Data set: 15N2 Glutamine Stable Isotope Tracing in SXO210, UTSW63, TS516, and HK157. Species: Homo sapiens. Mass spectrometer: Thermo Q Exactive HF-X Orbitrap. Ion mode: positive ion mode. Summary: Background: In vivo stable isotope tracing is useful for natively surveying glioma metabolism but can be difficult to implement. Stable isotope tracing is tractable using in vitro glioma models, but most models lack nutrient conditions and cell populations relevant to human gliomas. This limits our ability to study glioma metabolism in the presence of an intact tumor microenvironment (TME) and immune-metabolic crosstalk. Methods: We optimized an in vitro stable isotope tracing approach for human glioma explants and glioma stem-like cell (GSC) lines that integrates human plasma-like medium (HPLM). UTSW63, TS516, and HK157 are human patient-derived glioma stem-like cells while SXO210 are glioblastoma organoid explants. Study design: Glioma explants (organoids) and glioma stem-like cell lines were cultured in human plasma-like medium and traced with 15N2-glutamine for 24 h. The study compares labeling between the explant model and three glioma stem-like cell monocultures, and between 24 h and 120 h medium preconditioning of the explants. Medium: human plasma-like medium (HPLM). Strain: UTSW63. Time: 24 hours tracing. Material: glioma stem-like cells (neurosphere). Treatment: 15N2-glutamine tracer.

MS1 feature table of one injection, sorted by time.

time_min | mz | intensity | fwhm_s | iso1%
8.83 | 199.107 | 5.1e4 | 10 | -
8.85 | 325.054 | 4.5e5 | 9 | -
8.85 | 616.042 | 4.2e5 | 8 | -
8.85 | 112.050 | 4.0e5 | 11 | -
8.85 | 324.057 | 3.9e5 | 9 | -
8.85 | 106.066 | 2.4e5 | 9 | -
8.85 | 224.820 | 2.3e5 | 9 | -
8.85 | 447.066 | 2.3e5 | 9 | -
8.85 | 841.104 | 2.2e5 | 7 | -
8.85 | 819.121 | 2.0e5 | 8 | -
8.85 | 315.182 | 1.6e5 | 13 | -
8.85 | 314.975 | 1.6e5 | 14 | -
8.85 | 179.048 | 1.2e5 | 13 | -
8.85 | 858.075 | 1.2e5 | 8 | -
8.85 | 326.052 | 1.1e5 | 9 | -
8.85 | 863.084 | 1.1e5 | 6 | 72
8.85 | 100.112 | 1.0e5 | 18 | -
8.85 | 99.057 | 8.0e4 | 9 | -
8.85 | 224.071 | 7.4e4 | 8 | -
8.85 | 300.859 | 7.2e4 | 15 | -
8.85 | 78.769 | 6.9e4 | 10 | -
8.85 | 363.011 | 6.6e4 | 6 | -
8.85 | 465.142 | 6.4e4 | 29 | -
8.85 | 294.094 | 6.3e4 | 8 | -
8.85 | 223.080 | 6.2e4 | 6 | -
8.85 | 77.620 | 5.5e4 | 13 | -
8.85 | 359.027 | 5.4e4 | 15 | -
8.85 | 270.147 | 5.0e4 | 8 | -
8.87 | 113.047 | 4.0e5 | 10 | -
8.87 | 97.041 | 3.5e5 | 9 | -
8.87 | 80.049 | 2.0e5 | 13 | -
8.87 | 224.818 | 1.9e5 | 10 | -
8.87 | 346.039 | 1.8e5 | 9 | -
8.87 | 347.037 | 1.8e5 | 8 | -
8.87 | 427.986 | 1.7e5 | 12 | -
8.87 | 169.062 | 1.6e5 | 8 | -
8.87 | 638.024 | 1.5e5 | 7 | -
8.87 | 118.122 | 1.2e5 | 120 | -
8.87 | 78.768 | 1.1e5 | 11 | -
8.87 | 749.106 | 9.1e4 | 7 | -
8.87 | 750.103 | 7.8e4 | 8 | -
8.87 | 260.087 | 6.3e4 | 6 | -
8.87 | 133.073 | 5.2e4 | 8 | -
8.89 | 442.963 | 4.2e5 | 10 | -
8.89 | 97.028 | 4.1e5 | 11 | -
8.89 | 359.005 | 4.0e5 | 7 | -
8.89 | 210.079 | 3.6e5 | 15 | -
8.89 | 126.054 | 3.5e5 | 10 | -
8.89 | 448.062 | 3.0e5 | 8 | -
8.89 | 235.091 | 2.5e5 | 11 | -
8.89 | 760.582 | 1.8e5 | 13 | 43
8.89 | 127.051 | 1.7e5 | 7 | -
8.89 | 149.057 | 1.4e5 | 7 | -
8.89 | 109.028 | 1.2e5 | 13 | -
8.89 | 247.092 | 1.2e5 | 6 | -
8.89 | 114.044 | 1.0e5 | 7 | -
8.89 | 443.960 | 9.5e4 | 9 | -
8.89 | 120.065 | 9.5e4 | 22 | -
8.89 | 338.075 | 9.3e4 | 8 | -
8.89 | 191.066 | 8.6e4 | 16 | -
8.89 | 84.081 | 8.3e4 | 21 | -
8.89 | 73.273 | 8.0e4 | 7 | -
8.89 | 759.010 | 7.5e4 | 8 | -
8.89 | 122.106 | 6.1e4 | 44 | -
8.89 | 732.549 | 5.9e4 | 10 | -
8.89 | 1012.087 | 5.6e4 | 7 | -
8.89 | 340.026 | 5.6e4 | 13 | -
8.91 | 646.042 | 4.7e5 | 9 | -
8.91 | 263.086 | 4.2e5 | 10 | -
8.91 | 653.047 | 3.3e5 | 10 | 23
8.91 | 668.023 | 2.8e5 | 10 | -
8.91 | 669.021 | 2.5e5 | 12 | 41
8.91 | 168.065 | 2.4e5 | 8 | -
8.91 | 809.008 | 2.4e5 | 8 | 46
8.91 | 85.041 | 2.1e5 | 14 | -
8.91 | 127.039 | 1.6e5 | 7 | -
8.91 | 830.990 | 1.4e5 | 8 | 53
8.91 | 422.035 | 1.4e5 | 7 | -
8.91 | 114.055 | 1.3e5 | 9 | -
8.91 | 406.004 | 1.3e5 | 10 | -
8.91 | 546.026 | 1.3e5 | 9 | -
8.91 | 786.597 | 1.2e5 | 15 | -
8.91 | 1013.087 | 1.2e5 | 6 | -
8.91 | 111.055 | 1.0e5 | 46 | -
8.91 | 117.065 | 7.4e4 | 12 | -
8.91 | 616.072 | 7.0e4 | 7 | -
8.91 | 229.021 | 5.6e4 | 18 | -
8.91 | 222.083 | 5.3e4 | 39 | -
8.91 | 170.096 | 5.1e4 | 17 | -
8.91 | 380.987 | 4.9e4 | 8 | -
8.93 | 127.052 | 2.2e5 | 3 | -
8.93 | 213.047 | 1.3e5 | 5 | -
8.93 | 768.118 | 1.2e5 | 14 | -
8.93 | 321.128 | 1.0e5 | 6 | -
8.93 | 106.093 | 8.7e4 | 6 | -
8.93 | 378.989 | 7.8e4 | 9 | -
8.93 | 683.996 | 7.6e4 | 8 | -
8.93 | 392.966 | 7.5e4 | 20 | -
8.93 | 958.091 | 5.6e4 | 6 | -
8.93 | 957.092 | 4.2e4 | 6 | -
